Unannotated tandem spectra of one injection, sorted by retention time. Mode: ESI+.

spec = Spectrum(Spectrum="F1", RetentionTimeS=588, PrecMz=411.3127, ms2={109.1003: 169, 135.1110: 87, 136.1225: 87, 183.1220: 93, 185.1260: 91, 189.1667: 91, 220.9305: 87, 222.2193: 87, 233.2298: 107, 234.2218: 117, 253.2004: 135, 259.0167: 85, 271.2078: 85, 292.8778: 113, 295.1953: 103, 320.3024: 103, 327.2727: 87, 329.2481: 91, 351.2072: 85, 386.0417: 91, 386.2881: 87, 390.3437: 93, 391.3223: 97, 395.3295: 234, 408.3247: 95, 409.1617: 95, 409.2769: 246, 411.3075: 999})

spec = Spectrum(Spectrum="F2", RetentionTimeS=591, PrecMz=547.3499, ms2={95.0822: 478, 121.1048: 467, 156.1393: 500, 169.0371: 619, 185.1073: 489, 189.0794: 554, 203.0229: 511, 209.1403: 489, 215.1016: 597, 215.1382: 511, 253.1501: 652, 268.7489: 532, 278.2284: 565, 279.1887: 521, 305.1407: 999, 313.2740: 489, 323.1570: 478, 333.8150: 478, 342.2352: 500, 357.9352: 532, 393.0940: 652, 399.3260: 489, 425.2685: 576, 509.1695: 500, 511.3231: 619, 533.3986: 565, 545.3682: 999, 545.4044: 880})

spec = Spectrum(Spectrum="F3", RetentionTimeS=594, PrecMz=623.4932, ms2={203.1324: 32, 204.1446: 51, 209.1523: 36, 219.1305: 62, 221.1525: 43, 249.1878: 39, 277.1793: 41, 293.1739: 35, 293.2127: 61, 335.2480: 41, 364.2130: 40, 405.2959: 42, 424.3112: 35, 434.3339: 51, 451.3345: 43, 463.3365: 80, 475.3370: 253, 476.3443: 100, 505.3897: 34, 507.3640: 35, 531.3967: 96, 549.4091: 117, 550.4263: 39, 587.4633: 39, 620.4480: 85, 621.4059: 58, 621.4699: 57, 623.4847: 999})

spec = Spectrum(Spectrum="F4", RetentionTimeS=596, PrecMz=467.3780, ms2={137.0960: 119, 147.1182: 116, 152.0770: 135, 154.0865: 114, 157.0956: 116, 177.1145: 132, 186.0615: 137, 187.0729: 137, 197.1023: 124, 211.1164: 122, 215.1116: 148, 240.2383: 129, 241.9394: 122, 242.2853: 259, 247.2468: 142, 268.1387: 132, 292.1699: 119, 305.2863: 135, 313.2811: 129, 341.2965: 119, 420.4555: 135, 430.3167: 135, 449.3538: 176, 451.3482: 217, 460.3054: 124, 465.3425: 158, 465.7747: 145, 467.3728: 999})

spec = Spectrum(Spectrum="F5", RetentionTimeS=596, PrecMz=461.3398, ms2={136.1319: 428, 138.0569: 386, 157.1006: 353, 165.0894: 395, 168.1040: 370, 177.1252: 411, 191.0714: 361, 192.1100: 462, 214.1814: 370, 222.0859: 445, 225.1247: 361, 247.1185: 370, 280.1770: 386, 291.1365: 361, 313.1930: 437, 337.2892: 411, 360.3300: 370, 385.8072: 437, 403.3608: 437, 415.3734: 353, 415.8846: 470, 427.3579: 411, 428.3981: 420, 438.2966: 378, 443.3973: 411, 444.3340: 361, 455.6879: 437, 459.3277: 999})

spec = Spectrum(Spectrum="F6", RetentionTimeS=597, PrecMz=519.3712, ms2={95.0859: 32, 117.0711: 22, 119.0891: 23, 151.0747: 33, 157.1040: 21, 159.1327: 20, 189.1009: 24, 191.1070: 32, 197.1189: 19, 207.0996: 31, 233.2332: 20, 237.1889: 21, 266.2775: 19, 289.3019: 23, 313.2693: 39, 315.1367: 20, 331.9587: 19, 420.9900: 23, 426.3629: 18, 431.2865: 18, 438.0171: 23, 453.3343: 22, 455.3308: 31, 488.3355: 21, 501.3555: 22, 505.3729: 25, 517.3547: 33, 519.3651: 999})

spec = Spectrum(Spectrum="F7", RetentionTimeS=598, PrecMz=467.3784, ms2={109.1000: 99, 112.1260: 136, 134.1053: 106, 135.0564: 109, 150.1830: 118, 188.0950: 99, 201.0450: 104, 221.1319: 125, 271.1028: 102, 279.1682: 127, 291.1499: 146, 308.1620: 111, 331.2700: 116, 352.2971: 102, 363.2524: 102, 363.7192: 106, 385.2481: 99, 387.2666: 116, 400.2525: 136, 402.0584: 102, 411.2481: 220, 434.2636: 104, 459.2765: 106, 464.2883: 106, 464.3441: 192, 464.4211: 99, 465.3390: 439, 467.3729: 999})

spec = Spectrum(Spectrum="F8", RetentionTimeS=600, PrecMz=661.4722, ms2={198.0522: 18, 207.0984: 16, 211.0567: 13, 313.2733: 31, 331.1925: 13, 335.2585: 16, 349.1964: 23, 394.2694: 25, 407.2786: 24, 408.2800: 15, 478.3581: 35, 507.3618: 22, 510.3474: 21, 519.3657: 76, 520.3691: 36, 533.3799: 19, 573.4149: 32, 574.4212: 81, 575.4232: 29, 576.3932: 14, 589.4048: 19, 615.4236: 94, 616.4299: 31, 643.4539: 83, 644.4573: 98, 645.4595: 23, 659.4487: 142, 661.4674: 999})

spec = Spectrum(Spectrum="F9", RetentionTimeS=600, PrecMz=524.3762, ms2={137.0588: 80, 145.0615: 71, 165.0934: 61, 181.1239: 61, 191.1845: 81, 194.1351: 76, 211.1486: 65, 240.0626: 108, 241.0521: 60, 243.1363: 65, 244.1491: 64, 245.0513: 60, 268.1665: 61, 307.3024: 92, 313.2676: 103, 314.2740: 88, 339.2446: 62, 425.3332: 67, 447.5294: 58, 454.3446: 72, 457.3600: 57, 477.3415: 60, 505.3653: 67, 506.3817: 62, 521.3757: 500, 522.3795: 212, 522.6000: 484, 524.3740: 999})

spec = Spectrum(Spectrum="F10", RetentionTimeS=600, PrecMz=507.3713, ms2={135.0289: 48, 163.0690: 50, 165.0907: 79, 175.1337: 42, 235.1339: 43, 257.2711: 83, 275.1659: 44, 307.1607: 42, 347.2873: 42, 349.2144: 43, 369.3406: 42, 373.2141: 52, 389.3030: 53, 407.2684: 42, 417.3072: 49, 427.3613: 60, 437.3518: 51, 439.7402: 47, 441.3350: 163, 442.3395: 84, 451.2932: 44, 459.3842: 81, 464.4662: 43, 465.3394: 99, 474.3587: 49, 505.3506: 140, 505.3851: 86, 507.3659: 999})

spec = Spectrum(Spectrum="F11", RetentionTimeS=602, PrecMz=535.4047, ms2={95.0510: 45, 119.0819: 48, 121.1002: 52, 135.1420: 53, 144.0729: 51, 175.1519: 56, 176.0539: 47, 188.1565: 50, 205.1584: 45, 217.1189: 45, 221.0815: 47, 221.1163: 172, 239.2965: 44, 251.1996: 47, 257.2501: 75, 279.1978: 55, 313.2698: 172, 363.1199: 46, 453.3456: 45, 465.2164: 45, 470.8314: 45, 471.3379: 45, 517.4267: 140, 532.3542: 48, 532.8629: 52, 533.3803: 999, 533.8669: 52, 535.3986: 814})

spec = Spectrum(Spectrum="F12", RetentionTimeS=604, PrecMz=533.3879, ms2={91.0557: 10, 153.1645: 10, 154.0792: 10, 221.1103: 21, 223.1322: 14, 255.0603: 10, 269.2821: 14, 279.1585: 30, 279.1917: 13, 284.9751: 10, 306.2228: 13, 313.2770: 25, 314.2800: 10, 318.7880: 15, 332.7066: 10, 339.3433: 10, 360.3869: 9, 465.2160: 12, 468.3576: 20, 469.3717: 13, 477.3411: 12, 489.8270: 9, 490.3589: 12, 517.4232: 13, 531.3665: 37, 531.3957: 52, 531.5237: 13, 533.3817: 999})

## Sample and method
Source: Cyanobacteria
MS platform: maXis
Preparation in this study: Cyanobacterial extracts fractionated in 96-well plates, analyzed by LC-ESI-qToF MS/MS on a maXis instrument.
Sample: method: LC-ESI-qToF MS/MS, maXis
Dataset: Cyanobacteria
MassIVE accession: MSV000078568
